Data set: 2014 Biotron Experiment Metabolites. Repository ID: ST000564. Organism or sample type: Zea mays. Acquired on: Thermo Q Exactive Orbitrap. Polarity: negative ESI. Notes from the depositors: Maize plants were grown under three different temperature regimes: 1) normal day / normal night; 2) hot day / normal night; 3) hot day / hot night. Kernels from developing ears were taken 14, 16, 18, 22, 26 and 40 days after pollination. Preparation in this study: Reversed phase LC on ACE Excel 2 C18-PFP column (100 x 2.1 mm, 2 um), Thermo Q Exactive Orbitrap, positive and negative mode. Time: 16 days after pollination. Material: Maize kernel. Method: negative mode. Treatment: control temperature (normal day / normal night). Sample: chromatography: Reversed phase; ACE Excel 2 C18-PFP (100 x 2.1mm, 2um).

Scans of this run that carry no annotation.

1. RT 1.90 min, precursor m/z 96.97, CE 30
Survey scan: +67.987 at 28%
78.9585|100
79.9567|2
96.9694|19

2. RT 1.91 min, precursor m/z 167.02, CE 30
78.9584|4
96.0196|4
123.0555|1
124.0151|28
142.0257|2
167.0211|100

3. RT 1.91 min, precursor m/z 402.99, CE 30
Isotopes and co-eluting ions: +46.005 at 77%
78.9585|85
96.9596|10
96.9693|9
111.0197|70
158.9254|100
167.0212|4
272.9570|26
290.9698|3
305.0189|8
323.0289|7
384.9842|19
402.9944|17

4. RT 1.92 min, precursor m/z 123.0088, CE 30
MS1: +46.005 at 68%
94.0297|9
94.9804|7
95.0134|76
123.0092|100

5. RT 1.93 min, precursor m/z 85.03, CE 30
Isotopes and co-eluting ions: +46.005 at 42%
56.5971|22
58.6950|22
68.2349|20
75.5477|20
78.5776|21
85.0292|100

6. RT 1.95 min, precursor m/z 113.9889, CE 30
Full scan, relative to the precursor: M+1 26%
68.9951|100
69.9986|3

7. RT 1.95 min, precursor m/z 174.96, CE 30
111.0086|2
112.0122|4
115.0038|4
118.9660|11
146.9613|100
174.9560|8

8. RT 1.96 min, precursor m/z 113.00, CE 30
68.9951|100
112.9992|6

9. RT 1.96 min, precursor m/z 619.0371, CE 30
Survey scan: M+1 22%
87.0079|3
111.0087|19
173.0096|3
191.0195|100
192.0231|3
218.9883|4
234.9834|4
236.9995|4
260.9994|2
322.9993|12
427.0111|9

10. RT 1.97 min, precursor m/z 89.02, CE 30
60.9924|100

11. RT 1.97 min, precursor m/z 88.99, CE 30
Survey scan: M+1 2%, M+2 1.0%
60.9925|100
88.9877|63

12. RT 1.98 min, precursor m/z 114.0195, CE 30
68.9951|100
69.9986|3

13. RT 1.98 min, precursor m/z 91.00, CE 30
50.2700|100
52.0646|98
52.0669|90
56.5532|98
73.6060|95
86.6880|88

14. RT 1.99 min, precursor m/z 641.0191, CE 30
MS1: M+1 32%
87.0082|3
111.0086|3
191.0195|10
218.9891|3
230.9867|2
234.9837|3
240.9715|9
274.9771|7
282.9815|8
284.9609|3
300.9941|9
314.9615|6
315.0095|10
343.0036|2
344.9807|100
345.9854|6
386.9897|9
448.9412|2
448.9946|22

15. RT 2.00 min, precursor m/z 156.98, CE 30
60.9926|12
84.9902|33
88.9877|100
89.0239|4
113.0606|3

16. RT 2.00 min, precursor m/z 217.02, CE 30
111.0085|100
129.0193|3
154.9990|4
217.0163|20

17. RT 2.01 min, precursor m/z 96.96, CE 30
78.9585|100
96.9599|73

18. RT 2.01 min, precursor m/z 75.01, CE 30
72.9926|6
75.0082|100

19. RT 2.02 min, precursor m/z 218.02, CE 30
111.0086|100
112.0122|2
146.9613|2
154.9989|6
172.9397|2

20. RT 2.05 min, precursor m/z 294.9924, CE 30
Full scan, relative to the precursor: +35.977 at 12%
111.0086|100
112.0122|4
136.9887|2
138.9875|5
154.9989|14
155.0156|2
164.0237|2
199.0062|5
200.1701|3
294.9938|19

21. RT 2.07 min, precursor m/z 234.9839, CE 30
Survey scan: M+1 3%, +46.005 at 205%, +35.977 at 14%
147.0044|24
162.9999|11
167.0204|4
190.9941|100
191.9981|4
234.9841|92

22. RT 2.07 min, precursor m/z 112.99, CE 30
68.9951|100
85.0292|2

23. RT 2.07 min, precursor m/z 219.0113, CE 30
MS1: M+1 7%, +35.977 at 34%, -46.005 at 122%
111.0086|100
112.0119|5
118.9660|3
146.9613|5
147.0271|3
154.9989|6
172.9399|6
199.0052|2
219.0121|66

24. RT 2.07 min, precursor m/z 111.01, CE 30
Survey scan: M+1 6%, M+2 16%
67.0182|44
68.0136|1
68.0218|1
111.0086|100

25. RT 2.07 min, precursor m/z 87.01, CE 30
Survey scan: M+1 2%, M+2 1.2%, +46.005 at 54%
59.0132|3
77.5116|2
87.0082|100

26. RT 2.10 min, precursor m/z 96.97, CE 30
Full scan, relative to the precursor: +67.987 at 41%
78.9585|100
96.9694|19

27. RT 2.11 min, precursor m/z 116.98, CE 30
73.0288|100
74.0322|3
99.0085|10

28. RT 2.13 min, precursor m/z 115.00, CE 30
71.0132|100
115.0037|13

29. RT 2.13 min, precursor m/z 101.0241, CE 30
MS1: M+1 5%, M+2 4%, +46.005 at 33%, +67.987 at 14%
57.0338|100
65.9980|9
72.9926|74
73.0287|48
101.0242|84

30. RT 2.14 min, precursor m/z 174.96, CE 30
115.0038|2
118.9664|10
146.9613|100
147.9650|2
174.9562|10

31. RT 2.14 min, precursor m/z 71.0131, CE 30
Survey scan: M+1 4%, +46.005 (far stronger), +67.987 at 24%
61.9607|4
71.0132|100

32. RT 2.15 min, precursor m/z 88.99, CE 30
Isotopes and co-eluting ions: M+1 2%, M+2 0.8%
60.9924|100
88.9877|63

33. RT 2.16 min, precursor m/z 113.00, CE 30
68.9951|100
84.9904|3
112.9993|6

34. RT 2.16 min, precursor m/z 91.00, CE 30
61.3221|83
76.5816|100
89.0806|77

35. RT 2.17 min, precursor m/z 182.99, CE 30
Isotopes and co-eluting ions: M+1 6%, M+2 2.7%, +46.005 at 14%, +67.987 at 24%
71.0132|42
115.0037|100
116.0069|3
136.9852|2

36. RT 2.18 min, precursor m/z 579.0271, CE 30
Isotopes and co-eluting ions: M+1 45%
51.9179|9
78.9585|51
96.9694|13
111.0197|68
151.0036|10
158.9255|92
254.9925|11
255.7514|10
272.9576|17
305.0175|15
323.0291|43
384.9843|44
402.9958|100

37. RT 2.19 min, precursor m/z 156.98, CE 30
60.9924|10
84.9902|35
88.9877|100
89.0238|6

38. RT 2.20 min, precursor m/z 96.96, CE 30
78.9585|100
96.9599|58

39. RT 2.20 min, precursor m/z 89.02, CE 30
60.9925|100
89.0240|6

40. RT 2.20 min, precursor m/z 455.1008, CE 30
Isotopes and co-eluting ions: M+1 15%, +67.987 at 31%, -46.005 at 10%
68.9950|4
91.0109|3
112.9858|100
223.0313|3
266.1099|4
268.9280|3
341.1086|4
367.1614|3
